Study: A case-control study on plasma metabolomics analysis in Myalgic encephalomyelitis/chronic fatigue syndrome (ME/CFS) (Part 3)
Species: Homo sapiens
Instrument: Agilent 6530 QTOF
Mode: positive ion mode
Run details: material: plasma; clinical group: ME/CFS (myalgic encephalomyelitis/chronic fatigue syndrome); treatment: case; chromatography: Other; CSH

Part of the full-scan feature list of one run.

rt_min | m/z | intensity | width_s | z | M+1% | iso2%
7.20 | 238.209 | 3.0e3 | 12 | - | - | -
7.20 | 748.038 | 2.5e3 | 14 | - | - | -
7.21 | 413.265 | 3.2e3 | 3 | - | - | -
7.21 | 236.166 | 7.0e3 | 54 | - | - | -
7.21 | 136.065 | 3.0e3 | 6 | - | - | -
7.22 | 390.284 | 3.3e3 | 6 | - | - | -
7.22 | 352.246 | 2.5e3 | 7 | - | - | -
7.22 | 664.457 | 2.5e3 | 19 | - | - | -
7.23 | 242.123 | 3.7e3 | 5 | - | - | -
7.23 | 695.721 | 2.8e3 | 5 | - | - | -
7.23 | 151.097 | 2.7e3 | 4 | - | - | -
7.23 | 254.822 | 2.5e3 | 21 | - | - | -
7.25 | 206.090 | 3.6e3 | 27 | - | - | -
7.25 | 272.261 | 2.8e3 | 10 | - | - | -
7.26 | 680.700 | 8.2e3 | 6 | 1 | 67 | -
7.26 | 593.597 | 4.8e3 | 6 | 1 | 57 | -
7.26 | 250.988 | 3.5e3 | 26 | - | - | -
7.26 | 766.585 | 2.3e3 | 10 | - | - | -
7.26 | 255.235 | 8.2e3 | 101 | - | - | -
7.26 | 381.283 | 2.5e3 | 9 | - | - | -
7.27 | 694.715 | 4.0e3 | 6 | - | - | -
7.28 | 165.111 | 3.4e3 | 17 | - | - | -
7.28 | 352.108 | 2.8e3 | 19 | - | - | -
7.29 | 880.704 | 3.8e3 | 9 | 1 | 35 | -
7.29 | 252.227 | 3.7e3 | 12 | - | - | -
7.30 | 239.148 | 2.9e3 | 5 | - | - | -
7.30 | 199.172 | 3.1e3 | 12 | - | - | -
7.30 | 551.632 | 3.0e3 | 10 | - | - | -
7.30 | 256.821 | 2.8e3 | 22 | - | - | -
7.30 | 752.574 | 2.8e3 | 3 | - | - | -
7.31 | 904.714 | 2.7e3 | 10 | - | - | -
7.32 | 792.608 | 2.5e3 | 5 | - | - | -
7.33 | 188.055 | 7.2e3 | 67 | - | - | -
7.33 | 852.683 | 6.9e3 | 8 | 1 | 71 | -
7.34 | 608.596 | 4.4e3 | 8 | - | - | -
7.34 | 413.267 | 4.1e3 | 42 | - | - | -
7.34 | 640.619 | 2.8e3 | 6 | - | - | -
7.34 | 254.243 | 2.8e3 | 8 | - | - | -
7.34 | 454.236 | 2.5e3 | 3 | - | - | -
7.34 | 411.183 | 2.3e3 | 9 | - | - | -
7.35 | 300.146 | 6.0e3 | 44 | - | - | -
7.35 | 230.138 | 4.0e3 | 26 | - | - | -
7.35 | 854.703 | 3.0e3 | 5 | - | - | -
7.35 | 258.097 | 2.8e3 | 8 | - | - | -
7.35 | 166.100 | 2.5e3 | 7 | - | - | -
7.35 | 566.944 | 3.6e3 | 38 | - | - | -
7.35 | 166.107 | 2.5e3 | 4 | - | - | -
7.36 | 820.664 | 4.8e3 | 4 | - | - | -
7.36 | 778.597 | 3.9e3 | 8 | - | - | -
7.36 | 559.953 | 3.4e3 | 4 | - | - | -
7.36 | 196.865 | 2.8e3 | 17 | - | - | -
7.37 | 798.682 | 7.5e3 | 6 | 1 | 57 | -
7.37 | 592.955 | 2.8e3 | 9 | - | - | -
7.37 | 609.599 | 2.6e3 | 6 | - | - | -
7.38 | 138.126 | 5.6e3 | 17 | - | - | -
7.39 | 550.628 | 4.3e3 | 18 | - | - | -
7.39 | 269.249 | 3.4e3 | 21 | - | - | -
7.39 | 523.880 | 3.3e3 | 19 | 1 | 43 | -
7.40 | 300.287 | 6.5e3 | 132 | - | - | -
7.40 | 303.308 | 4.3e3 | 24 | - | - | -
7.40 | 238.205 | 3.1e3 | 6 | - | - | -
7.40 | 242.125 | 2.8e3 | 5 | - | - | -
7.40 | 842.714 | 2.3e3 | 9 | - | - | -
7.41 | 205.189 | 5.2e3 | 20 | - | - | -
7.41 | 854.696 | 4.7e3 | 8 | 1 | 48 | -
7.41 | 752.564 | 3.6e3 | 12 | - | - | -
7.42 | 302.145 | 3.4e3 | 30 | - | - | -
7.42 | 219.205 | 3.3e3 | 7 | - | - | -
7.43 | 752.574 | 2.9e3 | 3 | - | - | -
7.44 | 940.563 | 1.0e4 | 7 | - | - | -
7.44 | 998.521 | 3.6e3 | 7 | - | - | -
7.44 | 897.641 | 3.3e3 | 8 | 1 | 43 | -
7.44 | 230.142 | 3.2e3 | 9 | - | - | -
7.44 | 953.597 | 2.9e3 | 7 | - | - | -
7.44 | 323.196 | 2.5e3 | 25 | - | - | -
7.45 | 832.240 | 9.9e3 | 5 | 1 | 83 | 73
7.45 | 879.676 | 8.1e3 | 8 | - | - | -
7.45 | 352.251 | 3.2e3 | 14 | - | - | -
7.45 | 238.211 | 3.1e3 | 13 | - | - | -
7.45 | 841.712 | 3.1e3 | 9 | - | - | -
7.45 | 924.017 | 3.0e3 | 58 | - | - | -
7.45 | 942.559 | 7.1e3 | 4 | 1 | 63 | -
7.45 | 921.657 | 5.8e3 | 8 | - | - | -
7.45 | 1000.521 | 3.1e3 | 7 | - | - | -
7.45 | 828.683 | 2.6e3 | 6 | - | - | -
7.45 | 166.098 | 2.5e3 | 7 | - | - | -
7.46 | 942.564 | 7.1e3 | 8 | - | - | -
7.46 | 165.112 | 3.8e3 | 16 | - | - | -
7.46 | 136.067 | 3.2e3 | 7 | - | - | -
7.46 | 1317.510 | 2.4e3 | 6 | - | - | -
7.46 | 239.144 | 2.4e3 | 6 | - | - | -
7.47 | 895.640 | 5.8e3 | 7 | 1 | 59 | -
7.47 | 941.566 | 5.7e3 | 9 | - | - | -
7.47 | 634.611 | 5.4e3 | 7 | 1 | 46 | -
7.47 | 258.100 | 3.2e3 | 9 | - | - | -
7.47 | 836.731 | 2.5e3 | 5 | - | - | -
7.47 | 254.240 | 2.4e3 | 7 | - | - | -
7.47 | 140.128 | 2.4e3 | 6 | - | - | -
7.48 | 748.037 | 2.7e3 | 18 | - | - | -
7.48 | 778.604 | 2.4e3 | 4 | - | - | -
7.49 | 275.278 | 3.3e3 | 2 | - | - | -
7.49 | 767.654 | 2.8e3 | 6 | - | - | -
7.50 | 267.252 | 5.0e3 | 3 | - | - | -
7.50 | 880.689 | 3.9e3 | 3 | 1 | 61 | -
7.50 | 303.305 | 3.2e3 | 6 | - | - | -
7.50 | 219.207 | 3.0e3 | 7 | - | - | -
7.52 | 178.121 | 5.0e3 | 9 | - | - | -
7.53 | 684.647 | 6.4e3 | 5 | 1 | 47 | -
7.53 | 302.144 | 3.4e3 | 16 | - | - | -
7.54 | 698.664 | 8.3e3 | 6 | 1 | 46 | -
7.55 | 579.533 | 4.8e3 | 5 | 1 | 51 | -
7.55 | 656.615 | 3.1e3 | 7 | 1 | 51 | -
7.55 | 467.246 | 2.6e3 | 22 | - | - | -
7.55 | 300.149 | 6.0e3 | 3 | - | - | -
7.55 | 880.706 | 3.6e3 | 2 | 1 | 57 | -
7.55 | 269.250 | 3.3e3 | 4 | - | - | -
7.55 | 254.241 | 2.9e3 | 14 | - | - | -
7.55 | 752.563 | 2.7e3 | 33 | - | - | -
7.56 | 392.287 | 8.8e3 | 50 | - | - | -
7.56 | 614.572 | 7.4e3 | 6 | 1 | 39 | -
7.56 | 670.625 | 3.7e3 | 8 | - | - | -
7.56 | 275.277 | 3.3e3 | 11 | - | - | -
7.56 | 252.227 | 3.1e3 | 18 | - | - | -
7.56 | 250.987 | 3.1e3 | 9 | - | - | -
7.56 | 167.151 | 3.0e3 | 3 | - | - | -
7.56 | 957.536 | 3.0e3 | 5 | - | - | -
7.56 | 411.182 | 2.5e3 | 20 | - | - | -
7.58 | 242.125 | 2.8e3 | 5 | - | - | -
7.59 | 724.681 | 5.5e3 | 4 | 1 | 44 | -
7.59 | 256.819 | 3.2e3 | 6 | - | - | -
7.59 | 870.426 | 2.6e3 | 6 | - | - | -
7.60 | 710.665 | 3.5e3 | 5 | - | - | -
7.60 | 548.927 | 2.4e3 | 14 | - | - | -
7.60 | 640.587 | 7.7e3 | 6 | 1 | 67 | -
7.60 | 381.284 | 2.4e3 | 9 | - | - | -
7.61 | 792.610 | 4.6e3 | 4 | 1 | 66 | -
7.61 | 138.127 | 3.6e3 | 11 | - | - | -
7.61 | 806.626 | 3.2e3 | 8 | - | - | -
7.61 | 350.306 | 2.7e3 | 3 | - | - | -
7.61 | 166.102 | 2.4e3 | 8 | - | - | -
7.62 | 562.950 | 5.4e3 | 66 | - | - | -
7.62 | 283.262 | 3.4e3 | 25 | - | - | -
7.62 | 749.745 | 3.1e3 | 8 | - | - | -
7.62 | 136.070 | 3.0e3 | 3 | - | - | -
7.63 | 1294.360 | 3.2e3 | 5 | 1 | 121 | 104
7.63 | 368.275 | 2.3e3 | 4 | - | - | -
7.64 | 256.822 | 2.6e3 | 5 | - | - | -
7.64 | 167.154 | 2.5e3 | 4 | - | - | -
7.65 | 829.715 | 9.8e3 | 11 | 1 | 58 | -
7.65 | 630.617 | 6.4e3 | 7 | - | - | -
7.65 | 153.133 | 3.5e3 | 4 | - | - | -
7.65 | 350.253 | 2.7e3 | 5 | - | - | -
7.65 | 834.679 | 7.6e3 | 7 | 1 | 64 | -
7.65 | 436.334 | 2.5e3 | 5 | - | - | -
7.66 | 735.732 | 3.9e3 | 13 | - | - | -
7.67 | 649.632 | 9.4e3 | 13 | 1 | 37 | -
7.67 | 367.266 | 8.5e3 | 111 | - | - | -
7.67 | 666.649 | 6.3e3 | 6 | - | - | -
7.67 | 692.664 | 5.3e3 | 5 | - | - | -
7.67 | 632.628 | 3.0e3 | 9 | - | - | -
7.69 | 709.716 | 5.7e3 | 6 | - | - | -
7.69 | 250.987 | 3.6e3 | 34 | - | - | -
7.69 | 200.071 | 3.1e3 | 8 | - | - | -
7.70 | 206.089 | 2.7e3 | 10 | - | - | -
7.70 | 836.681 | 2.4e3 | 5 | - | - | -
7.70 | 604.601 | 1.0e4 | 6 | 1 | 54 | -
7.70 | 794.682 | 3.3e3 | 6 | - | - | -
7.70 | 667.649 | 3.1e3 | 6 | - | - | -
7.70 | 214.087 | 2.4e3 | 2 | - | - | -
7.71 | 656.585 | 6.7e3 | 7 | - | - | -
7.71 | 723.730 | 6.2e3 | 6 | 1 | 43 | -
7.71 | 710.715 | 4.9e3 | 5 | - | - | -
7.71 | 125.986 | 2.5e3 | 26 | - | - | -
7.72 | 195.122 | 5.5e3 | 90 | - | - | -
7.72 | 698.649 | 3.7e3 | 4 | - | - | -
7.72 | 684.631 | 3.4e3 | 8 | - | - | -
7.72 | 272.260 | 3.0e3 | 6 | - | - | -
7.72 | 136.067 | 2.6e3 | 8 | - | - | -
7.72 | 381.283 | 2.3e3 | 6 | - | - | -
7.72 | 454.228 | 2.3e3 | 9 | - | - | -
7.73 | 369.351 | 7.4e3 | 6 | - | - | -
7.73 | 303.307 | 4.6e3 | 17 | - | - | -
7.73 | 606.617 | 4.5e3 | 6 | 1 | 54 | -
7.73 | 390.282 | 3.2e3 | 25 | - | - | -
7.73 | 480.395 | 3.0e3 | 36 | - | - | -
7.73 | 644.591 | 2.8e3 | 6 | - | - | -
7.73 | 740.677 | 2.7e3 | 4 | 1 | 65 | -
7.73 | 685.632 | 2.6e3 | 4 | - | - | -
7.73 | 150.026 | 2.4e3 | 4 | - | - | -
7.74 | 258.097 | 3.3e3 | 7 | - | - | -
7.74 | 269.249 | 3.0e3 | 10 | - | - | -
7.74 | 393.286 | 2.9e3 | 4 | - | - | -
7.74 | 726.660 | 2.8e3 | 7 | - | - | -
7.74 | 657.587 | 3.8e3 | 7 | - | - | -
7.74 | 641.566 | 2.9e3 | 7 | - | - | -
7.75 | 238.210 | 4.1e3 | 12 | - | - | -
7.75 | 258.102 | 2.6e3 | 4 | - | - | -
7.75 | 196.864 | 2.3e3 | 16 | - | - | -
7.76 | 440.215 | 7.1e3 | 58 | - | - | -
7.76 | 228.105 | 4.2e3 | 28 | - | - | -
7.76 | 670.611 | 3.3e3 | 13 | 1 | 30 | -
7.77 | 236.167 | 5.6e3 | 19 | - | - | -
7.77 | 435.320 | 5.2e3 | 59 | - | - | -
7.77 | 281.167 | 2.5e3 | 4 | - | - | -
7.77 | 606.973 | 2.4e3 | 13 | - | - | -
7.78 | 631.620 | 3.5e3 | 4 | - | - | -
7.78 | 151.097 | 3.2e3 | 24 | - | - | -
7.78 | 275.274 | 2.9e3 | 2 | - | - | -
7.78 | 924.019 | 2.4e3 | 15 | - | - | -
7.79 | 258.098 | 3.1e3 | 6 | - | - | -
7.79 | 254.822 | 2.6e3 | 10 | - | - | -
7.79 | 551.927 | 3.6e3 | 29 | - | - | -
7.79 | 749.746 | 2.8e3 | 6 | - | - | -
7.80 | 548.925 | 2.9e3 | 8 | - | - | -
7.82 | 122.063 | 1.1e4 | 13 | - | - | -
7.82 | 167.147 | 2.8e3 | 4 | - | - | -
7.83 | 550.626 | 4.1e3 | 22 | - | - | -
7.84 | 533.904 | 2.4e3 | 8 | - | - | -
7.85 | 662.643 | 3.1e3 | 8 | - | - | -
7.85 | 199.176 | 2.7e3 | 4 | - | - | -
7.85 | 238.207 | 2.5e3 | 7 | - | - | -
7.87 | 200.075 | 3.3e3 | 21 | - | - | -
7.87 | 390.281 | 2.8e3 | 6 | - | - | -
7.88 | 651.649 | 2.5e3 | 6 | - | - | -
7.89 | 199.173 | 3.5e3 | 12 | - | - | -
7.90 | 453.228 | 1.1e4 | 137 | - | - | -
7.90 | 254.243 | 3.5e3 | 6 | - | - | -
7.90 | 323.197 | 2.4e3 | 19 | - | - | -
7.91 | 624.628 | 6.9e3 | 6 | 1 | 53 | -
7.91 | 536.441 | 3.0e3 | 5 | - | - | -
7.92 | 663.452 | 4.2e3 | 22 | - | - | -
7.92 | 136.067 | 3.0e3 | 6 | - | - | -
7.92 | 566.940 | 2.5e3 | 3 | - | - | -
7.93 | 668.657 | 3.3e3 | 2 | - | - | -
7.93 | 206.089 | 3.0e3 | 5 | - | - | -
7.94 | 300.148 | 5.2e3 | 5 | - | - | -
7.94 | 435.319 | 5.1e3 | 14 | - | - | -
7.94 | 910.257 | 2.5e3 | 4 | - | - | -
7.94 | 167.149 | 4.1e3 | 3 | - | - | -
7.94 | 454.232 | 3.1e3 | 18 | - | - | -
7.94 | 536.432 | 2.4e3 | 4 | - | - | -
7.95 | 906.256 | 7.9e3 | 5 | 1 | 86 | -
7.95 | 228.103 | 4.4e3 | 10 | - | - | -
7.95 | 242.121 | 3.8e3 | 6 | - | - | -
7.95 | 523.885 | 3.7e3 | 2 | - | - | -
7.98 | 908.257 | 5.7e3 | 5 | 1 | 60 | -
7.99 | 338.093 | 5.1e3 | 3 | - | - | -
7.99 | 369.352 | 2.8e3 | 5 | - | - | -
7.99 | 668.651 | 3.5e3 | 4 | 1 | 61 | -
8.00 | 480.397 | 3.2e3 | 3 | - | - | -
8.01 | 618.618 | 8.2e3 | 7 | 1 | 61 | -
8.01 | 723.731 | 5.4e3 | 4 | - | - | -
8.01 | 300.144 | 5.2e3 | 3 | - | - | -
8.01 | 737.747 | 3.2e3 | 6 | 1 | 60 | -
8.01 | 178.120 | 3.1e3 | 9 | - | - | -
8.01 | 254.245 | 3.1e3 | 3 | - | - | -
8.02 | 242.127 | 3.3e3 | 2 | - | - | -
8.02 | 390.282 | 2.4e3 | 11 | - | - | -
8.03 | 236.167 | 6.0e3 | 68 | - | - | -
8.03 | 1369.377 | 3.0e3 | 5 | 1 | 121 | 92
8.03 | 648.626 | 2.8e3 | 5 | - | - | -
8.03 | 592.952 | 2.6e3 | 20 | - | - | -
8.04 | 680.669 | 4.8e3 | 7 | - | - | -
8.04 | 196.864 | 2.8e3 | 21 | - | - | -
8.04 | 520.885 | 2.5e3 | 26 | - | - | -
8.04 | 126.109 | 2.3e3 | 8 | - | - | -
8.05 | 275.276 | 4.0e3 | 26 | - | - | -
8.05 | 217.108 | 2.7e3 | 3 | - | - | -
8.05 | 195.221 | 2.7e3 | 5 | - | - | -
8.05 | 620.628 | 2.6e3 | 6 | - | - | -
8.06 | 550.626 | 4.2e3 | 19 | - | - | -
8.06 | 195.125 | 3.4e3 | 5 | - | - | -
8.07 | 228.106 | 4.3e3 | 5 | - | - | -
8.07 | 258.096 | 2.8e3 | 12 | - | - | -
8.08 | 269.251 | 3.0e3 | 6 | - | - | -
8.09 | 413.265 | 3.6e3 | 45 | - | - | -
8.09 | 523.878 | 3.4e3 | 9 | - | - | -
8.09 | 559.948 | 3.3e3 | 57 | - | - | -
8.09 | 281.162 | 2.6e3 | 4 | - | - | -
8.10 | 205.189 | 2.8e3 | 6 | - | - | -
8.10 | 140.903 | 2.7e3 | 42 | - | - | -
8.10 | 198.862 | 2.6e3 | 19 | - | - | -
8.11 | 748.038 | 2.6e3 | 41 | - | - | -
8.12 | 663.454 | 4.3e3 | 29 | - | - | -
8.12 | 136.066 | 2.9e3 | 5 | - | - | -
8.13 | 541.472 | 4.7e3 | 6 | - | - | -
8.13 | 250.990 | 3.0e3 | 7 | - | - | -
8.14 | 151.098 | 2.7e3 | 5 | - | - | -
8.14 | 230.139 | 4.4e3 | 51 | - | - | -
8.14 | 302.144 | 3.8e3 | 9 | - | - | -
8.15 | 540.468 | 1.1e4 | 6 | - | - | -
8.15 | 607.564 | 2.7e3 | 6 | - | - | -
8.15 | 548.922 | 2.6e3 | 8 | - | - | -
8.16 | 752.564 | 2.4e3 | 6 | - | - | -
8.18 | 267.254 | 7.4e3 | 167 | 1 | 20 | -
8.18 | 642.601 | 4.4e3 | 6 | 1 | 38 | -
8.18 | 726.693 | 3.3e3 | 7 | 1 | 70 | 34
8.19 | 258.099 | 3.5e3 | 20 | - | - | -
8.19 | 712.686 | 3.4e3 | 6 | - | - | -
8.20 | 283.261 | 3.3e3 | 13 | - | - | -
8.20 | 664.460 | 2.3e3 | 6 | - | - | -
8.20 | 134.101 | 2.3e3 | 8 | - | - | -
8.22 | 369.351 | 6.9e3 | 17 | - | - | -
8.23 | 638.642 | 3.6e3 | 7 | 1 | 53 | -
8.23 | 352.253 | 2.4e3 | 4 | - | - | -
8.23 | 136.065 | 3.3e3 | 7 | - | - | -
8.23 | 254.244 | 2.7e3 | 5 | - | - | -
8.24 | 300.147 | 5.2e3 | 24 | - | - | -
8.27 | 608.629 | 2.5e3 | 5 | - | - | -
8.28 | 532.900 | 4.1e3 | 32 | - | - | -
8.28 | 302.144 | 2.9e3 | 6 | - | - | -
8.28 | 200.076 | 2.4e3 | 6 | - | - | -
8.31 | 178.119 | 3.6e3 | 6 | - | - | -
8.31 | 219.206 | 2.3e3 | 41 | - | - | -
8.32 | 751.762 | 9.5e3 | 6 | 1 | 64 | -
8.32 | 672.624 | 7.8e3 | 6 | 1 | 54 | -
8.32 | 167.150 | 3.3e3 | 11 | - | - | -
8.32 | 206.091 | 3.3e3 | 35 | - | - | -
8.32 | 352.247 | 3.1e3 | 10 | - | - | -
8.32 | 195.222 | 2.7e3 | 5 | - | - | -
8.33 | 188.058 | 4.3e3 | 3 | - | - | -
8.33 | 254.822 | 3.1e3 | 30 | - | - | -
8.33 | 480.393 | 3.0e3 | 20 | - | - | -
8.33 | 721.753 | 2.8e3 | 7 | 1 | 64 | -
8.33 | 754.696 | 2.7e3 | 9 | - | - | -
8.33 | 228.107 | 4.0e3 | 4 | - | - | -
8.33 | 635.656 | 2.4e3 | 5 | - | - | -
8.33 | 533.907 | 2.3e3 | 40 | - | - | -
8.34 | 752.562 | 3.0e3 | 14 | - | - | -
8.34 | 538.443 | 2.8e3 | 4 | - | - | -
8.35 | 684.615 | 4.6e3 | 7 | 1 | 63 | -
8.35 | 205.188 | 3.5e3 | 34 | - | - | -
8.35 | 411.183 | 2.5e3 | 39 | - | - | -
8.36 | 242.121 | 3.5e3 | 5 | - | - | -
8.36 | 768.707 | 2.7e3 | 6 | - | - | -
8.37 | 135.084 | 7.5e3 | 151 | - | - | -
8.38 | 520.887 | 2.6e3 | 3 | - | - | -
8.40 | 228.105 | 3.8e3 | 21 | - | - | -
8.41 | 435.320 | 6.6e3 | 84 | - | - | -
8.41 | 1443.396 | 2.7e3 | 5 | 1 | 130 | 82
8.42 | 338.092 | 6.8e3 | 107 | - | - | -
8.42 | 390.283 | 3.5e3 | 12 | - | - | -
8.42 | 559.946 | 3.4e3 | 8 | - | - | -
8.43 | 256.820 | 3.7e3 | 29 | - | - | -
8.43 | 450.355 | 2.4e3 | 22 | - | - | -
8.43 | 138.906 | 3.9e3 | 40 | - | - | -
8.43 | 464.376 | 3.7e3 | 31 | - | - | -
8.43 | 548.930 | 2.6e3 | 16 | - | - | -
8.44 | 980.277 | 7.6e3 | 5 | 1 | 87 | 75
8.44 | 242.123 | 4.0e3 | 24 | - | - | -
8.45 | 122.060 | 1.0e4 | 4 | - | - | -
8.45 | 228.108 | 3.6e3 | 2 | - | - | -
8.45 | 198.861 | 2.3e3 | 22 | - | - | -
8.47 | 144.174 | 1.0e4 | 272 | - | - | -
8.47 | 566.944 | 3.2e3 | 17 | - | - | -
8.47 | 166.099 | 2.7e3 | 6 | - | - | -
8.47 | 167.152 | 2.4e3 | 5 | - | - | -
8.48 | 254.242 | 2.9e3 | 4 | - | - | -
8.48 | 165.112 | 2.8e3 | 19 | - | - | -
8.48 | 547.923 | 4.9e3 | 2 | - | - | -
8.48 | 281.163 | 2.6e3 | 6 | - | - | -
8.49 | 542.485 | 3.5e3 | 7 | - | - | -
8.51 | 736.637 | 3.6e3 | 7 | - | - | -
8.52 | 300.144 | 6.1e3 | 5 | - | - | -
8.52 | 551.928 | 3.6e3 | 49 | - | - | -
8.52 | 269.249 | 2.9e3 | 15 | - | - | -
8.52 | 199.169 | 2.5e3 | 3 | - | - | -
8.53 | 652.658 | 7.4e3 | 6 | 1 | 50 | 21
8.53 | 762.650 | 3.1e3 | 18 | - | - | -
8.53 | 748.035 | 3.0e3 | 10 | - | - | -
8.53 | 751.757 | 2.8e3 | 6 | 1 | 64 | -
8.53 | 664.657 | 1.1e4 | 7 | 1 | 45 | 19
8.53 | 275.273 | 4.5e3 | 7 | - | - | -
8.53 | 352.107 | 3.8e3 | 51 | - | - | -
8.53 | 381.285 | 2.7e3 | 35 | - | - | -
8.53 | 606.974 | 2.6e3 | 46 | - | - | -
8.54 | 646.648 | 4.7e3 | 8 | 1 | 42 | -
8.54 | 352.249 | 3.6e3 | 9 | - | - | -
8.54 | 254.240 | 3.5e3 | 4 | - | - | -
8.54 | 550.628 | 3.4e3 | 28 | - | - | -
8.55 | 302.145 | 3.6e3 | 32 | - | - | -
8.55 | 454.231 | 2.7e3 | 19 | - | - | -
8.55 | 140.903 | 2.6e3 | 16 | - | - | -
8.56 | 153.137 | 5.5e3 | 132 | - | - | -
8.56 | 535.912 | 3.8e3 | 43 | - | - | -
8.57 | 281.164 | 2.5e3 | 4 | - | - | -
8.60 | 695.145 | 5.1e3 | 296 | - | - | -
8.60 | 228.104 | 4.1e3 | 10 | - | - | -
8.61 | 566.940 | 2.9e3 | 3 | - | - | -
8.61 | 480.395 | 2.8e3 | 26 | - | - | -
8.61 | 390.288 | 2.7e3 | 11 | - | - | -
8.61 | 763.653 | 2.3e3 | 6 | - | - | -
8.62 | 254.244 | 3.3e3 | 12 | - | - | -
8.62 | 167.150 | 2.5e3 | 5 | - | - | -
8.62 | 230.140 | 3.5e3 | 27 | - | - | -
8.64 | 562.954 | 3.7e3 | 6 | - | - | -
8.64 | 238.208 | 3.0e3 | 8 | - | - | -
8.64 | 368.272 | 2.4e3 | 6 | - | - | -
8.65 | 151.095 | 2.9e3 | 17 | - | - | -
8.66 | 258.099 | 3.2e3 | 9 | - | - | -
